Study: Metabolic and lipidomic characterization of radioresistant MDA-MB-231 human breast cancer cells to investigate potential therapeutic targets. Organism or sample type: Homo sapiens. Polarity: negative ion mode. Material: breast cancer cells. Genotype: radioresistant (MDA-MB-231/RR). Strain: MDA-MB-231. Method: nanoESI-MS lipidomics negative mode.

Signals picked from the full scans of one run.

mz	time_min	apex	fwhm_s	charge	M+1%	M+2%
716.6	1.58	3.5e3	6	-	-	-
1110.9	1.58	3.4e3	3	-	-	-
599.0	1.58	2.9e3	3	-	-	-
622.3	1.58	2.9e3	1	-	-	-
887.6	1.58	6.6e3	13	-	-	-
592.1	1.58	6.3e3	7	-	-	-
718.5	1.58	6.2e3	2	-	-	-
758.9	1.58	6.2e3	3	-	-	-
750.6	1.58	4.5e3	5	1	59	-
865.4	1.58	3.1e3	2	-	-	-
560.8	1.58	6.3e3	5	-	-	-
886.7	1.58	5.6e3	2	-	-	-
791.4	1.58	4.0e3	4	-	-	-
721.6	1.58	3.5e3	2	-	-	-
749.5	1.58	3.2e3	4	-	-	-
862.5	1.58	3.1e3	2	-	-	-
548.1	1.58	3.1e3	5	-	-	-
1069.1	1.59	4.0e3	1	-	-	-
588.9	1.59	3.8e3	4	-	-	-
623.3	1.59	3.7e3	5	-	-	-
556.6	1.59	3.2e3	2	-	-	-
644.0	1.59	3.2e3	7	-	-	-
812.3	1.59	3.0e3	5	-	-	-
744.6	1.59	2.9e3	6	-	-	-
871.4	1.59	2.9e3	2	-	-	-
600.0	1.59	5.2e3	7	1	62	-
1064.9	1.59	4.1e3	12	-	-	-
1039.3	1.59	3.8e3	6	-	-	-
634.3	1.59	3.7e3	3	-	-	-
1042.4	1.59	3.5e3	8	-	-	-
638.2	1.59	3.1e3	10	-	-	-
1093.2	1.59	2.9e3	1	-	-	-
577.5	1.59	4.8e3	3	-	-	-
837.6	1.59	3.0e3	4	-	-	-
782.3	1.59	3.0e3	11	-	-	-
1061.6	1.59	4.7e3	21	-	-	-
1096.1	1.59	2.9e3	2	-	-	-
632.3	1.59	6.6e3	7	-	-	-
558.1	1.59	4.6e3	11	-	-	-
552.4	1.59	3.9e3	3	-	-	-
776.5	1.59	3.4e3	9	-	-	-
1069.9	1.59	3.0e3	1	-	-	-
693.6	1.59	3.0e3	3	-	-	-
748.5	1.60	6.6e3	4	1	50	-
539.1	1.60	4.8e3	1	-	-	-
1115.3	1.60	4.2e3	1	-	-	-
511.1	1.60	4.0e3	3	-	-	-
766.3	1.60	3.9e3	4	-	-	-
591.1	1.60	3.7e3	8	-	-	-
591.7	1.60	3.2e3	4	-	-	-
631.3	1.60	3.0e3	1	-	-	-
1117.4	1.60	2.9e3	1	-	-	-
718.5	1.60	7.1e3	4	1	69	-
535.9	1.60	6.9e3	3	-	-	-
1086.0	1.60	3.1e3	5	-	-	-
1014.4	1.60	3.6e3	8	-	-	-
1031.6	1.60	3.2e3	4	-	-	-
1036.8	1.60	3.1e3	4	-	-	-
595.8	1.60	4.8e3	1	-	-	-
816.4	1.60	3.7e3	8	-	-	-
863.9	1.60	3.5e3	1	-	-	-
624.0	1.60	3.3e3	8	-	-	-
1084.6	1.60	3.3e3	4	-	-	-
658.1	1.60	3.1e3	1	-	-	-
865.7	1.60	3.0e3	1	-	-	-
1079.9	1.60	2.9e3	1	-	-	-
1036.4	1.60	2.9e3	4	-	-	-
721.5	1.60	3.1e3	4	-	-	-
665.9	1.61	4.4e3	2	-	-	-
1040.5	1.61	4.0e3	4	-	-	-
883.6	1.61	3.8e3	8	-	-	-
1031.2	1.61	3.2e3	1	-	-	-
404.2	1.61	3.1e3	5	-	-	-
596.4	1.61	5.8e3	1	-	-	-
819.5	1.61	5.0e3	5	-	-	-
757.7	1.61	4.9e3	4	-	-	-
1040.3	1.61	4.7e3	6	-	-	-
1064.3	1.61	4.3e3	13	-	-	-
838.5	1.61	2.9e3	5	-	-	-
887.7	1.61	5.1e3	3	-	-	-
1067.5	1.61	3.8e3	2	-	-	-
747.2	1.61	3.3e3	1	-	-	-
1029.9	1.61	2.9e3	2	-	-	-
583.7	1.61	6.7e3	1	-	-	-
784.8	1.61	6.3e3	4	-	-	-
615.8	1.61	6.0e3	1	-	-	-
805.7	1.61	5.5e3	5	-	-	-
509.2	1.61	5.1e3	2	-	-	-
607.7	1.61	5.0e3	2	-	-	-
615.3	1.61	4.2e3	3	-	-	-
579.8	1.61	4.1e3	1	-	-	-
577.2	1.61	4.0e3	4	-	-	-
556.4	1.61	3.4e3	5	-	-	-
840.4	1.61	3.1e3	3	-	-	-
790.2	1.62	6.1e3	1	-	-	-
818.2	1.62	5.8e3	2	-	-	-
611.7	1.62	5.4e3	4	-	-	-
557.1	1.62	4.8e3	1	-	-	-
550.1	1.62	4.8e3	5	-	-	-
540.1	1.62	4.0e3	7	-	-	-
589.2	1.62	3.6e3	7	-	-	-
557.7	1.62	3.5e3	4	-	-	-
582.1	1.62	5.8e3	5	-	-	-
558.0	1.62	5.1e3	8	-	-	-
810.3	1.62	4.9e3	12	-	-	-
1061.4	1.62	3.8e3	2	-	-	-
540.3	1.62	3.5e3	1	-	-	-
552.5	1.62	3.4e3	2	-	-	-
783.1	1.62	3.2e3	5	-	-	-
792.4	1.62	2.9e3	4	-	-	-
805.4	1.62	5.4e3	3	-	-	-
810.5	1.62	4.8e3	5	-	-	-
639.9	1.62	4.5e3	2	-	-	-
588.6	1.62	3.8e3	4	-	-	-
836.0	1.62	3.5e3	3	-	-	-
746.6	1.62	3.2e3	7	-	-	-
1056.5	1.62	3.1e3	3	-	-	-
1034.7	1.62	3.0e3	5	-	-	-
817.3	1.62	3.0e3	2	-	-	-
846.5	1.62	3.0e3	4	-	-	-
1054.8	1.62	2.9e3	8	-	-	-
608.7	1.62	6.0e3	2	-	-	-
536.3	1.62	5.8e3	1	-	-	-
611.8	1.62	5.6e3	6	-	-	-
1066.0	1.62	5.6e3	12	-	-	-
626.2	1.62	4.8e3	8	-	-	-
577.6	1.62	4.7e3	2	-	-	-
551.2	1.62	3.8e3	7	-	-	-
592.9	1.62	3.6e3	4	-	-	-
1012.7	1.62	3.4e3	1	-	-	-
883.5	1.62	3.4e3	6	-	-	-
834.8	1.62	3.4e3	2	-	-	-
600.8	1.62	3.3e3	2	-	-	-
533.1	1.62	3.2e3	7	-	-	-
1059.1	1.62	3.1e3	5	-	-	-
1030.8	1.62	3.0e3	2	-	-	-
747.5	1.62	6.9e3	5	-	-	-
761.6	1.62	6.3e3	2	-	-	-
582.3	1.62	5.9e3	2	-	-	-
831.7	1.62	5.2e3	2	-	-	-
632.1	1.62	3.8e3	1	-	-	-
812.1	1.62	3.0e3	3	-	-	-
865.6	1.62	2.9e3	4	1	75	-
549.0	1.63	3.7e3	6	-	-	-
591.1	1.63	3.7e3	14	-	-	-
1085.5	1.63	3.4e3	12	1	95	-
628.1	1.63	3.2e3	8	-	-	-
624.3	1.63	3.2e3	4	-	-	-
819.4	1.63	5.5e3	3	1	56	-
539.0	1.63	5.4e3	4	-	-	-
1065.3	1.63	5.4e3	6	-	-	-
835.5	1.63	4.9e3	5	-	-	-
863.7	1.63	4.2e3	4	-	-	-
569.2	1.63	4.0e3	5	-	-	-
1063.1	1.63	3.8e3	8	-	-	-
862.7	1.63	3.7e3	2	-	-	-
818.4	1.63	6.4e3	5	-	-	-
538.1	1.63	5.9e3	12	-	-	-
539.2	1.63	4.8e3	4	-	-	-
863.7	1.63	4.5e3	4	-	-	-
722.5	1.63	4.2e3	6	-	-	-
579.0	1.63	3.7e3	7	-	-	-
1090.7	1.63	3.7e3	6	1	70	-
1036.6	1.63	3.6e3	11	1	72	-
605.1	1.63	3.2e3	2	-	-	-
611.1	1.63	7.0e3	3	-	-	-
835.5	1.63	5.3e3	12	-	-	-
844.4	1.63	4.6e3	8	-	-	-
1087.9	1.63	3.7e3	12	-	-	-
1042.2	1.63	3.7e3	3	1	77	-
774.5	1.63	3.6e3	9	-	-	-
745.6	1.63	3.3e3	3	-	-	-
628.0	1.63	3.1e3	2	-	-	-
790.8	1.63	5.3e3	1	-	-	-
588.1	1.63	5.1e3	5	-	-	-
1062.5	1.63	4.6e3	5	-	-	-
578.6	1.63	4.4e3	1	-	-	-
640.0	1.63	4.2e3	8	-	-	-
581.5	1.63	3.5e3	2	-	-	-
792.4	1.63	3.3e3	3	-	-	-
575.8	1.64	4.7e3	7	-	-	-
642.1	1.64	4.0e3	1	-	-	-
658.2	1.64	3.3e3	2	-	-	-
638.1	1.64	3.0e3	8	-	-	-
1062.3	1.64	2.9e3	2	-	-	-
748.6	1.64	6.2e3	3	-	-	-
595.8	1.64	5.8e3	1	-	-	-
1068.4	1.64	5.5e3	6	-	-	-
567.1	1.64	5.4e3	8	-	-	-
665.9	1.64	5.2e3	1	-	-	-
552.1	1.64	4.5e3	6	-	-	-
833.2	1.64	4.5e3	2	-	-	-
836.4	1.64	4.3e3	6	-	-	-
1043.6	1.64	3.8e3	6	-	-	-
791.4	1.64	3.8e3	5	-	-	-
579.4	1.64	3.6e3	7	-	-	-
1070.4	1.64	3.5e3	9	-	-	-
601.1	1.64	3.2e3	4	-	-	-
888.8	1.64	3.2e3	1	-	-	-
1073.6	1.64	3.0e3	2	-	-	-
